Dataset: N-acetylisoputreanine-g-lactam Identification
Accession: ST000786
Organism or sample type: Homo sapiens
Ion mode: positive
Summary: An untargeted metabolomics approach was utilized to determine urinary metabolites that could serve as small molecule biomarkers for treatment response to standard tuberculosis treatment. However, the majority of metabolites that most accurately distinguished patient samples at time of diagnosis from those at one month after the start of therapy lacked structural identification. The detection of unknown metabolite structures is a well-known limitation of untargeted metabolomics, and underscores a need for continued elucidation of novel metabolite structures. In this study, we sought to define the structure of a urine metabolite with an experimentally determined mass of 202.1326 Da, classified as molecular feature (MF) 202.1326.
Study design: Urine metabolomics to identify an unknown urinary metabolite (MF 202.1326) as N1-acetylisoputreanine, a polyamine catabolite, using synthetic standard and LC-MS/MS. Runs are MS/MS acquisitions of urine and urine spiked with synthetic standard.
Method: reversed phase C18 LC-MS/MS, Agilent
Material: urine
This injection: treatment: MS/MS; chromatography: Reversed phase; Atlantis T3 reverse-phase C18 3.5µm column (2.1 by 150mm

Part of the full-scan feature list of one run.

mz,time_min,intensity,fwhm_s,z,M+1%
290.102,5.43,2.6e4,12,-,-
208.067,5.43,2.0e4,12,-,-
217.157,5.43,1.5e4,11,-,-
169.039,5.43,1.0e4,17,-,-
370.079,5.43,9.8e3,8,1,16
149.130,5.46,5.0e4,10,-,-
126.057,5.46,1.1e4,15,-,-
247.132,5.57,6.1e4,16,-,-
248.151,5.57,5.5e4,13,-,-
115.058,5.58,1.6e4,11,-,-
249.165,5.59,5.6e4,12,-,-
256.035,5.59,2.7e4,13,-,-
90.040,5.59,1.3e4,9,-,-
322.082,5.60,3.6e4,11,1,14
132.051,5.60,2.9e4,14,1,12
187.074,5.60,2.4e4,13,-,-
238.079,5.60,1.3e4,29,-,-
195.118,5.61,2.7e4,13,-,-
343.165,5.63,3.9e4,21,1,20
84.045,5.65,4.7e4,15,-,-
369.135,5.65,4.2e4,9,-,-
259.096,5.68,4.1e4,11,1,16
273.112,5.69,5.1e4,11,-,-
299.163,5.69,1.8e4,10,-,-
140.036,5.71,2.1e4,15,-,-
168.114,5.77,3.1e4,12,-,-
201.130,5.79,1.0e4,9,-,-
116.072,5.80,2.1e4,15,-,-
120.067,5.81,5.4e4,13,-,-
102.057,5.82,2.0e4,15,-,-
245.117,5.82,1.4e4,23,-,-
116.107,5.82,1.0e4,26,-,-
121.073,5.85,4.8e4,136,-,-
74.061,5.85,1.1e4,15,-,-
144.068,5.86,5.6e4,17,-,-
184.089,5.86,4.1e4,10,-,-
224.061,5.87,3.1e4,16,-,-
126.057,5.87,1.2e4,14,-,-
76.040,5.89,2.2e4,13,-,-
328.118,5.91,2.7e4,12,1,19
351.162,5.92,2.3e4,13,1,20
226.072,5.92,1.5e4,13,-,-
278.074,5.92,1.3e4,11,-,-
138.059,5.94,7.0e4,13,-,-
168.069,5.94,2.8e4,8,-,-
182.082,5.94,2.2e4,12,1,16
186.078,5.96,6.5e4,11,1,14
204.091,5.97,2.1e4,14,-,-
110.061,5.97,1.2e4,9,-,-
364.122,5.99,1.4e4,13,-,-
158.094,6.01,6.5e4,16,1,10
152.072,6.02,6.6e4,11,1,10
208.067,6.04,1.1e4,26,-,-
422.182,6.06,9.9e3,9,1,26
286.144,6.07,3.1e4,11,1,16
134.049,6.08,6.7e4,11,1,6
291.087,6.08,6.0e4,11,-,-
313.070,6.09,1.6e4,12,-,-
324.133,6.10,1.3e4,11,1,21
371.117,6.12,2.5e4,10,1,18
129.020,6.14,7.3e4,13,-,-
147.031,6.14,5.0e4,13,1,7
139.004,6.14,2.9e4,13,-,-
157.015,6.14,2.7e4,13,-,-
111.010,6.14,1.2e4,11,-,-
253.070,6.16,3.1e4,16,-,-
202.121,6.16,1.9e4,13,-,-
407.047,6.16,1.2e4,13,-,-
230.993,6.17,1.5e4,14,-,-
438.986,6.17,1.5e4,13,1,17
343.176,6.17,1.0e4,11,-,-
341.051,6.18,7.4e4,11,1,13
302.091,6.18,2.1e4,19,1,22
248.117,6.18,1.6e4,11,-,-
415.053,6.18,1.3e4,12,1,17
322.081,6.18,1.3e4,10,-,-
190.085,6.19,9.8e3,15,-,-
160.110,6.21,5.4e4,10,-,-
115.060,6.21,1.4e4,15,-,-
156.078,6.27,6.2e4,12,1,12
245.082,6.30,4.6e4,11,-,-
146.084,6.30,1.8e4,13,-,-
129.062,6.31,1.1e4,6,-,-
127.042,6.32,1.6e4,9,-,-
246.061,6.32,1.1e4,6,-,-
85.030,6.32,9.9e3,11,-,-
252.137,6.33,4.8e4,10,-,-
163.061,6.33,2.0e4,5,-,-
145.052,6.33,1.8e4,11,-,-
169.057,6.33,1.0e4,5,-,-
180.091,6.34,6.3e4,11,1,10
86.061,6.34,4.1e4,16,-,-
254.092,6.34,1.4e4,13,1,21
231.088,6.37,1.1e4,11,-,-
248.110,6.40,1.3e4,11,-,-
228.103,6.40,1.0e4,19,-,-
247.096,6.41,7.2e4,8,-,-
283.143,6.42,1.9e4,10,-,-
113.037,6.42,1.4e4,14,-,-
233.118,6.43,2.7e4,8,1,13
175.088,6.43,1.2e4,11,-,-
221.095,6.44,6.6e4,10,1,14
163.013,6.44,2.1e4,8,-,-
95.025,6.44,1.2e4,11,-,-
174.079,6.45,9.6e3,13,-,-
121.041,6.49,6.7e4,7,-,-
121.068,6.49,4.9e4,7,-,-
101.076,6.54,1.1e4,3,-,-
191.020,6.55,9.7e3,29,-,-
58.066,6.58,1.3e4,12,-,-
244.097,6.61,2.7e4,11,-,-
112.052,6.61,1.2e4,11,-,-
505.098,6.63,1.1e4,19,-,-
255.136,6.69,2.9e4,11,-,-
273.111,6.69,1.3e4,10,-,-
841.160,6.69,9.7e3,18,1,38
673.129,6.70,1.2e4,18,-,-
1009.192,6.70,1.1e4,17,1,50
338.070,6.72,2.0e4,22,1,18
231.148,6.75,2.2e4,9,1,14
203.141,6.75,1.8e4,12,-,-
160.110,6.80,1.1e4,9,-,-
166.309,6.85,1.2e4,9,-,-
149.047,6.86,1.4e4,9,-,-
302.113,6.87,1.4e4,7,1,15
273.088,6.89,3.5e4,7,1,20
86.061,6.89,1.1e4,16,-,-
145.098,6.91,2.6e4,14,-,-
146.084,6.92,2.8e4,13,1,11
128.073,6.93,9.8e3,17,-,-
159.030,6.94,9.6e3,12,1,13
250.041,6.95,4.8e4,29,-,-
426.068,6.96,2.3e4,13,1,21
124.041,6.97,2.4e4,104,-,-
316.085,6.97,1.1e4,12,1,20
360.098,7.00,1.0e4,12,-,-
110.061,7.03,1.8e4,11,-,-
101.025,7.06,5.3e4,12,-,-
208.063,7.06,3.6e4,11,-,-
119.036,7.06,1.5e4,12,-,-
193.099,7.06,1.4e4,12,1,16
226.099,7.07,1.6e4,13,-,-
420.202,7.10,2.2e4,33,1,22
231.154,7.10,1.6e4,31,-,-
115.053,7.13,3.2e4,11,-,-
262.132,7.14,6.2e4,15,1,14
172.062,7.14,3.9e4,13,1,11
130.051,7.15,4.9e4,13,1,9
173.141,7.17,1.9e4,14,-,-
148.061,7.17,1.1e4,17,-,-
212.057,7.18,2.2e4,13,-,-
370.131,7.21,1.2e4,10,1,21
135.057,7.24,6.3e4,11,1,12
248.152,7.25,4.9e4,15,-,-
79.042,7.25,1.1e4,12,-,-
111.033,7.26,2.0e4,13,-,-
181.307,7.26,2.0e4,9,-,-
132.050,7.26,1.7e4,13,1,13
112.087,7.31,9.7e3,19,-,-
283.143,7.32,3.9e4,13,-,-
249.058,7.33,4.0e4,17,-,-
350.114,7.38,5.0e4,9,1,18
307.143,7.41,2.1e4,11,1,19
213.125,7.44,1.8e4,119,-,-
100.076,7.44,1.8e4,12,-,-
87.045,7.44,1.4e4,18,-,-
85.029,7.45,2.3e4,18,-,-
231.091,7.46,3.1e4,15,-,-
159.151,7.47,6.3e4,13,-,-
145.051,7.47,4.0e4,13,-,-
339.132,7.47,2.4e4,8,1,18
97.030,7.47,2.3e4,13,-,-
230.091,7.47,2.2e4,12,-,-
192.041,7.48,7.4e4,11,1,10
361.091,7.48,6.2e4,9,1,17
180.088,7.48,4.6e4,13,-,-
223.095,7.48,4.0e4,15,1,13
127.040,7.48,1.9e4,14,-,-
62.054,7.48,1.3e4,9,-,-
125.039,7.48,1.3e4,14,-,-
209.104,7.49,3.6e4,13,-,-
411.155,7.51,1.1e4,11,1,30
132.066,7.59,1.8e4,11,-,-
132.099,7.61,1.8e4,13,-,-
90.056,7.62,9.7e3,17,-,-
282.326,7.66,3.2e4,15,-,-
282.470,7.66,1.2e4,6,-,-
166.073,7.67,5.4e4,14,-,-
159.143,7.67,2.1e4,11,-,-
223.087,7.67,1.8e4,14,-,-
192.070,7.68,3.0e4,10,-,-
194.071,7.69,1.7e4,21,-,-
169.050,7.69,1.5e4,20,-,-
184.063,7.70,7.3e4,14,1,11
116.074,7.70,1.7e4,16,-,-
236.125,7.70,1.3e4,17,-,-
237.077,7.72,2.4e4,17,1,13
104.072,7.72,2.1e4,16,-,-
265.107,7.72,1.8e4,21,-,-
142.063,7.73,3.6e4,13,-,-
